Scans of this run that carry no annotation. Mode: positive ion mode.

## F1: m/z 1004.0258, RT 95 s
strong (>30%): 943.9988 944.9918
medium (5-30%): 660.6679 724.0347 736.7116 772.7114 779.8309 802.4225 862.8423 887.2140 888.6847 914.6917 927.5449 944.0859 945.3461 945.9642 946.5580 949.6772 950.1127 950.7876 961.9581

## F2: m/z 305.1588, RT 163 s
strong (>30%): 305.1563
medium (5-30%): 119.0463 124.0110 130.0534 131.0859 133.0505 142.9999 167.0499 167.9926 177.8288 180.9421 185.0476 192.8713 198.9128 198.9549 210.9484 220.0661 225.0241 226.9088 244.0539 244.9502 252.8084 267.0369 296.9437
weak (<5%): 166.0072 170.9643 220.9387 253.2390 254.1201

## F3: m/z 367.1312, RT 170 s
strong (>30%): 155.0676 189.0449 207.0537 212.0337 233.0701 251.0826 252.9160 277.0986 321.1253
medium (5-30%): 145.0163 160.9159 162.9139 194.9359 195.8846 207.8841 218.9074 221.1568 223.8791 231.9489 232.8530 234.0735 245.0654 250.9481 258.0469 259.0841 278.1024 279.1027 289.8567 296.8922 297.8806 303.0794 317.2064 347.1618 359.1569 359.9682 365.1804

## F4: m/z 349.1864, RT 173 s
strong (>30%): 349.1818
medium (5-30%): 110.0736 145.0154 160.9157 180.0782 180.9365 190.9522 197.0560 205.9401 218.0570 227.0734 236.9430 239.0645 264.9528 268.0588 283.9136 288.9321 292.1581 298.2651 299.8930 303.1934 307.0974 307.1288 326.9743
weak (<5%): 143.0831 255.0471 331.2200

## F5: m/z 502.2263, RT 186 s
strong (>30%): 502.2222
medium (5-30%): 131.0856 153.1057 154.0503 157.0961 171.1137 199.1032 227.0972 228.1356 229.1411 246.0972 250.1195 251.1209 280.0867 325.1701 353.1731 359.1259 370.1731 385.6827 386.8483 387.6707 388.6534 389.1586 392.9077 413.8626 414.8592 418.8452 438.6778 441.2826 450.4941 450.7351 451.2231 470.2292 487.2281 487.7158 493.2163

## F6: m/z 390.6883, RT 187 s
strong (>30%): 107.9625 134.8955 149.0235 156.0877 157.1038 160.9940 167.0369 172.0771 183.0919 194.1114 195.8844 204.9874 212.0741 212.1234 213.8923 215.0639 222.8974 224.0874 248.8997 279.2218 282.1295 290.9722 292.1106 295.0773 304.1298 307.8443 311.1599 323.1458 324.8905 332.9427 343.9665 344.1806 345.1708 351.9516 356.0668 371.0779

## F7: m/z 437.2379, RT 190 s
strong (>30%): 437.2322
medium (5-30%): 156.0802 185.0583 188.9227 190.0212 199.1176 217.0796 222.8944 226.1149 235.1147 245.0434 247.0163 247.9555 253.0393 259.1156 271.1076 276.0782 286.1010 290.1513 294.8962 297.8667 298.9496 298.9978 301.7186 311.9539 312.1562 317.9154 321.1971 321.3382 350.8661 370.9974 371.2466

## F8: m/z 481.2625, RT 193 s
strong (>30%): 481.2610
medium (5-30%): 101.9483 130.0671 131.0857 132.0628 201.0515 250.9352 287.0374 288.9152 302.8712 324.1519 370.4570 373.2354 384.8199 396.9026 407.2138 412.6899 415.4558 438.2282 462.8577
weak (<5%): 368.8079

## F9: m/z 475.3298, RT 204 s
strong (>30%): 475.3286
medium (5-30%): 101.9524 165.0597 173.0209 211.0784 223.0683 224.0637 226.0851 250.9291 277.1871 296.0252 300.9281 322.0808 340.8696 343.2141 344.0294 370.3883 386.9548 401.4476 411.0786 420.7218 432.9453 446.2473 462.2075 467.1065 473.3157
weak (<5%): 281.7784 471.3355

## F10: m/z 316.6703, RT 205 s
strong (>30%): 156.0810
medium (5-30%): 110.0689 111.0741 120.0526 127.0544 140.9462 153.0688 163.1195 168.0904 168.9378 169.0749 183.0876 186.9254 188.9362 191.9352 194.0663 194.1029 205.0727 207.0869 210.0962 212.1144 215.1047 221.1328 222.1052 228.1302 230.1444 233.1399 234.1311 237.0164 246.1317 249.1207 251.1558 262.1342 282.8883 286.2051 308.6687

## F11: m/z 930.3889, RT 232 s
strong (>30%): 117.1029 302.0589 373.1396 401.1362 418.1561 420.1501 902.1326 902.3598 919.3516 920.1353 926.3950 926.6494
medium (5-30%): 118.1038 303.0654 868.0952 868.3680 874.1159 912.6898 919.1404 927.3519 927.6310

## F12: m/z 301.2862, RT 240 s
strong (>30%): 224.2370
medium (5-30%): 107.0791 112.1061 142.9997 149.0598 156.1768 158.9274 165.1567 170.0752 170.1920 172.0378 181.0944 183.0601 191.1089 193.0510 194.9439 198.9236 205.0499 214.9208 223.9711 225.2410 226.2414 238.9136 254.9420 283.2767 284.2489 290.8158
weak (<5%): 200.9046

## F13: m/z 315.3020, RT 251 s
strong (>30%): 224.2369 225.2399
medium (5-30%): 85.0850 101.0902 127.1106 135.1198 149.0625 156.1726 157.1737 158.9276 163.1578 164.9165 166.0071 171.2011 185.9203 189.1306 193.1228 211.0697 212.9620 213.1798 216.0545 217.0737 223.9922 226.9356 227.0856 230.9284 238.2438 241.2606 257.9125 297.8942 298.2685
weak (<5%): 214.1777 226.7438 295.1765

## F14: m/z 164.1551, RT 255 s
strong (>30%): 95.0856 98.0961 105.0682 109.1005 110.0978 112.1110 124.1110 152.1426
medium (5-30%): 86.0958 91.0522 92.0740 93.0704 94.0341 95.0559 96.0834 100.9581 105.9413 106.9054 113.1063 117.0202 117.0740 119.0396 119.0854 123.0781 123.1119 124.0396 125.9800 126.1252 128.0551 129.1412 131.0789 137.0560 145.1113 150.1262 154.1221 156.0304

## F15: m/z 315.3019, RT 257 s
strong (>30%): 238.2507
medium (5-30%): 109.0654 113.1157 122.1012 154.1221 170.1869 172.2050 182.9687 212.8428 220.9317 226.0729 231.0372 237.1942 239.2587 248.1341 255.2791 258.9361 290.9077 309.1165 310.9387 313.1958
weak (<5%): 149.0575 218.8718 239.9670 249.0598 256.2786 315.3019

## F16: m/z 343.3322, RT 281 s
strong (>30%): 252.2706
medium (5-30%): 48.9205 98.0992 106.0849 109.0925 121.9101 132.0012 132.9977 141.9595 146.0139 160.9285 163.1147 170.1197 171.2195 184.2074 185.1424 188.9229 191.1836 202.8987 253.2720 254.1044 254.2780 255.0697 266.0103 266.2831 266.8744 267.2881 269.2993 269.3347 270.2925 273.1137 281.1009 290.1190 302.0998 317.1675 326.3133

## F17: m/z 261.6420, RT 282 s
strong (>30%): 95.0851 107.0848 109.1029 113.9868 125.0615 131.9966 132.9014 140.9960 142.0135 152.0638 155.0726 160.9866 161.9856 163.0740 166.0790 170.9800 195.1083 196.9724 197.0255 199.0642 203.0886 204.0029 213.1248 215.0143 217.1648 220.9291 226.0882 227.1098 231.1434 235.1241 242.0868

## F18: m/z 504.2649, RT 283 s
strong (>30%): 504.2628
medium (5-30%): 107.9647 115.0396 116.8461 127.0300 194.9332 203.0149 214.9095 249.0790 268.9364 278.1324 291.1661 320.8535 321.1210 347.2301 363.0940 376.1097 390.1483 390.3370 392.3567 419.0134 440.2393 456.2584 459.2346 463.5522 468.2387 470.2434 480.7321 485.3072 486.2531 487.2733 488.2842 489.3622 498.5756 502.4581
weak (<5%): 422.1193

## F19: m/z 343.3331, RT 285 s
strong (>30%): 266.2826
medium (5-30%): 86.0978 95.0832 101.9505 153.0740 167.1502 202.9723 214.9240 236.0648 238.2592 242.9545 252.2708 252.9508 260.1034 267.2899 268.2774 272.1180 283.3096 284.2997 291.1082 292.9243 314.2853 326.3125 327.3130
weak (<5%): 151.0103 198.2173 211.9845 258.2004 267.9222

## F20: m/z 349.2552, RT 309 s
strong (>30%): 146.1172
medium (5-30%): 100.1119 101.1122 115.0395 119.0854 121.0677 122.1013 137.1004 143.0832 147.1202 158.9653 165.1365 174.1406 177.1209 178.1714 179.1023 185.1288 193.1671 194.1559 203.1112 228.9097 229.9799 233.1810 247.1196 247.9400 250.1668 251.1782 256.2151 265.9128 274.9651 284.2359 288.1109 293.2309 309.2043 329.2604 347.1761

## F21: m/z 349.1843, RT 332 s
strong (>30%): 349.1836
medium (5-30%): 135.0783 171.0243 176.0763 191.0268 191.1231 192.9073 210.1371 214.9212 236.8943 253.1916 278.2354 295.0640 302.1621 304.2101
weak (<5%): 223.2365

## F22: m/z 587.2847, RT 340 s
strong (>30%): 173.0792 437.1944
medium (5-30%): 174.0813 438.1969
weak (<5%): 160.0914 175.0834 190.9194 217.1031 226.0552 237.9276 298.8844 323.0674 328.8666 345.8961 356.9087 369.0334 377.8638 380.9184 389.0757 401.1487 407.1740 417.8977 439.2098 440.2641 440.3977 496.8305 521.1458 527.2655 538.1331

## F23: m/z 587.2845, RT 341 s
strong (>30%): 173.0770 437.1889 438.1935
medium (5-30%): 93.9609 107.9687 174.0823 175.0794 179.9128 229.1145 300.9902 304.9183 345.2080 366.8692 400.9055 414.8236 438.2648 440.2306 440.8279 441.1874 441.4884 452.8792 496.8082 507.1527 519.8021 541.8281 585.3236
weak (<5%): 173.9095 249.2516 375.0720 404.2317 405.0324 420.0526 433.0654 437.3833 437.4998 439.2166

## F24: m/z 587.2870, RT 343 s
strong (>30%): 437.1932
medium (5-30%): 115.8521 167.1116 173.0809 174.0881 197.1232 251.1656 288.9256 318.8709 322.9565 331.1515 338.8628 342.0428 360.2099 373.9628 382.8474 422.8881 423.2074 436.9173 438.1936 439.2059 441.2752 442.0197 444.1897 454.3091 462.8581 464.8555 516.8571 531.2579 568.2941
weak (<5%): 264.9661

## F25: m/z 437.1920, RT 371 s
strong (>30%): 173.0780
medium (5-30%): 140.9251 168.9406 171.0647 174.0828 174.1064 175.1294 189.9225 211.0090 240.9084 251.0678 276.0353 309.1763 368.2466 389.2205 435.2673 437.1920
weak (<5%): 173.8413 207.2132 209.1169 228.8916 289.1489 295.3065 395.8925 435.3255

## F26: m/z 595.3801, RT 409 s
strong (>30%): 595.3845
medium (5-30%): 104.1052 126.0874 158.9628 180.9635 216.9273 226.9575 262.9259 272.1705 278.9195 289.0475 297.2524 310.9040 316.1935 318.2742 341.2997 346.2109 346.8926 350.2180 368.8962 371.1664 392.8868 396.8565 404.9244 423.2730 457.2620 473.2907 489.2608 492.8507 505.3126 515.1890 517.5497 519.3895 521.2280 563.3567 566.3270

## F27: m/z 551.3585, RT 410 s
strong (>30%): 551.3557
medium (5-30%): 104.1059 125.0056 155.0677 156.0755 158.9579 177.0840 184.0737 194.9305 196.0686 220.9322 226.9539 262.9247 270.3156 278.8998 287.1358 288.9225 300.0797 301.1356 336.8767 337.1763 337.2055 343.2957 369.3286 373.8900 398.2525 434.8818 448.8834 455.8123 463.2526 481.2736 483.2753 489.3232 513.2862 535.2797 549.4386

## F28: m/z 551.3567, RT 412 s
strong (>30%): 184.0794 551.3569
medium (5-30%): 104.1099 124.0597 142.9380 185.9963 243.0786 261.0222 262.9271 288.9087 299.1253 302.0809 309.2110 324.8871 365.2814 370.9248 411.2361 423.3425 476.2567 477.9868 480.8235 480.9632 507.5159 522.8624 534.4094 548.3331 549.0883 549.2329

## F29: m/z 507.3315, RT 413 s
strong (>30%): 104.1071 507.3285
medium (5-30%): 105.1074 124.9999 132.9932 158.9604 171.0659 182.0549 184.0737 185.0829 200.9530 220.9380 236.9189 238.2041 286.9131 300.9076 302.1863 304.9186 333.2083 359.7910 372.8248 377.2724 381.1790 382.8593 404.7924 417.8858 423.1340 438.8374 445.2014 446.2603 449.1405 471.3230 487.8710 491.3322 505.3933 505.4918

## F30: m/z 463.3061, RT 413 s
strong (>30%): 463.3024
medium (5-30%): 104.1079 137.0959 158.9629 159.9253 191.0681 237.1548 262.9228 267.1997 277.1145 297.1496 303.0969 311.1744 337.1653 347.2524 377.3536 393.2206 403.2484 410.8571 446.8406 461.3055
weak (<5%): 308.6868

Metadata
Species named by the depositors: Scleractinia
MS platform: maXis
Preparation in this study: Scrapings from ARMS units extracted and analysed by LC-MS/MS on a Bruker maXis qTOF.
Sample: material: ARMS unit scrapings; setting: coral reef with pH gradient, Papua New Guinea; method: maXis qTOF LC-MS
Project: Papua New Guinea pH gradient ARMS
